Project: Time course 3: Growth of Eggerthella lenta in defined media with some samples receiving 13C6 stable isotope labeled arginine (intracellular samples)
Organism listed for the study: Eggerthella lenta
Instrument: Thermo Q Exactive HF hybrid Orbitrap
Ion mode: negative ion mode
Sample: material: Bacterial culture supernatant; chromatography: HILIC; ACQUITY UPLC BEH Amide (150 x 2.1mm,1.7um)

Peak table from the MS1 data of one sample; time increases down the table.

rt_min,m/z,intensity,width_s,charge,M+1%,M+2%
6.80,104.035,4.0e4,6,-,-,-
6.80,308.994,3.0e4,3,-,-,-
6.81,371.006,1.7e5,3,1,14,16
6.81,454.967,5.9e4,3,-,-,-
6.81,288.851,4.3e4,22,-,-,-
6.81,372.813,3.9e4,21,-,-,-
6.81,241.039,3.8e4,3,-,-,-
6.81,144.045,3.3e4,10,-,-,-
6.81,538.929,2.9e4,3,-,-,-
6.81,538.739,2.7e4,3,-,-,-
6.81,109.030,2.4e4,11,-,-,-
6.81,456.774,2.1e4,5,-,-,-
6.82,415.956,9.7e4,3,-,-,-
6.82,331.995,6.7e4,4,-,-,-
6.82,499.918,5.3e4,4,-,-,-
6.82,165.069,1.8e4,3,-,-,-
6.83,147.045,5.3e4,7,-,-,-
6.83,378.204,4.8e4,3,-,-,-
6.83,583.880,3.6e4,3,-,-,-
6.84,202.929,7.7e4,3,-,-,-
6.84,158.939,2.8e4,3,-,-,-
6.87,120.928,1.5e5,8,-,-,-
6.87,202.892,3.2e4,7,-,-,-
6.88,384.840,1.0e5,5,-,-,-
6.88,300.878,9.6e4,5,-,-,-
6.88,130.930,8.5e4,5,-,-,-
6.88,74.221,7.2e4,5,-,-,-
6.88,552.764,5.2e4,6,-,-,-
6.88,74.222,5.1e4,4,-,-,-
6.88,884.614,4.3e4,7,-,-,-
6.88,84.970,3.8e4,5,-,-,-
6.88,636.726,3.4e4,6,-,-,-
6.88,95.212,3.2e4,5,-,-,-
6.88,95.213,2.8e4,6,-,-,-
6.88,83.962,2.6e4,6,-,-,-
6.88,199.997,2.2e4,5,-,-,-
6.89,716.690,1.6e5,6,1,19,70
6.89,634.727,1.2e5,7,-,-,-
6.89,468.802,5.3e4,4,-,-,-
6.89,132.962,4.2e4,5,-,-,-
6.89,886.612,3.8e4,6,-,-,-
6.89,759.670,3.0e4,7,-,-,-
6.89,156.012,1.9e4,10,-,-,-
6.90,800.652,9.6e4,7,1,59,76
6.90,129.373,8.5e4,4,-,-,-
6.90,128.548,8.0e4,4,-,-,-
6.90,758.671,3.0e4,6,-,-,-
6.91,633.732,2.7e4,7,-,-,-
6.91,885.613,2.3e4,5,-,-,-
6.92,68.014,1.6e4,33,-,-,-
6.93,176.093,6.0e4,6,-,-,-
6.93,148.044,2.7e4,11,-,-,-
6.93,82.972,1.7e4,4,-,-,-
6.94,299.138,5.2e4,4,-,-,-
6.94,276.018,4.3e4,4,-,-,-
6.94,131.085,2.3e4,6,-,-,-
6.94,122.976,1.7e4,4,-,-,-
6.94,488.939,1.7e4,4,-,-,-
6.94,490.066,1.7e4,5,-,-,-
6.94,313.974,1.5e4,5,-,-,-
6.96,360.099,1.6e5,4,1,15,-
6.96,213.010,1.1e5,5,-,-,-
6.96,275.010,8.0e4,5,-,-,-
6.96,321.016,6.7e4,4,-,-,-
6.96,491.194,4.3e4,4,-,-,-
6.96,538.738,3.3e4,11,-,-,-
6.96,114.056,1.9e4,13,-,-,-
6.96,103.920,1.7e4,4,-,-,-
6.96,231.013,1.5e4,6,-,-,-
6.96,404.110,1.5e4,3,-,-,-
6.97,186.023,6.7e4,6,-,-,-
6.98,130.093,4.2e4,4,-,-,-
6.98,130.082,3.6e4,6,-,-,-
6.99,230.013,1.5e5,6,-,-,-
6.99,130.113,9.1e4,3,-,-,-
6.99,134.047,7.9e4,19,-,-,-
6.99,622.700,2.7e4,8,-,-,-
6.99,624.697,1.9e4,8,-,-,-
6.99,706.661,1.4e4,9,-,-,-
7.00,102.020,1.8e5,11,-,-,-
7.00,130.059,9.5e4,6,-,-,-
7.00,454.777,3.9e4,18,-,-,-
7.00,456.774,2.8e4,12,-,-,-
7.00,540.736,2.5e4,7,-,-,-
7.02,215.974,3.6e4,13,-,-,-
7.02,91.000,2.3e4,5,-,-,-
7.02,133.016,1.3e4,7,-,-,-
7.03,99.926,1.4e5,5,-,-,-
7.03,128.934,3.0e4,5,-,-,-
7.03,137.036,1.8e4,21,-,-,-
7.04,101.934,1.6e5,6,-,-,-
7.04,61.988,6.3e4,8,-,-,-
7.07,444.813,1.5e4,8,-,-,-
7.08,99.926,2.1e5,3,1,9,-
7.08,98.939,1.6e5,5,-,-,-
7.08,328.810,4.3e4,4,-,-,-
7.08,442.813,2.6e4,13,-,-,-
7.09,368.813,1.8e4,12,-,-,-
7.10,115.897,1.3e5,4,-,-,-
7.10,144.891,6.4e4,4,-,-,-
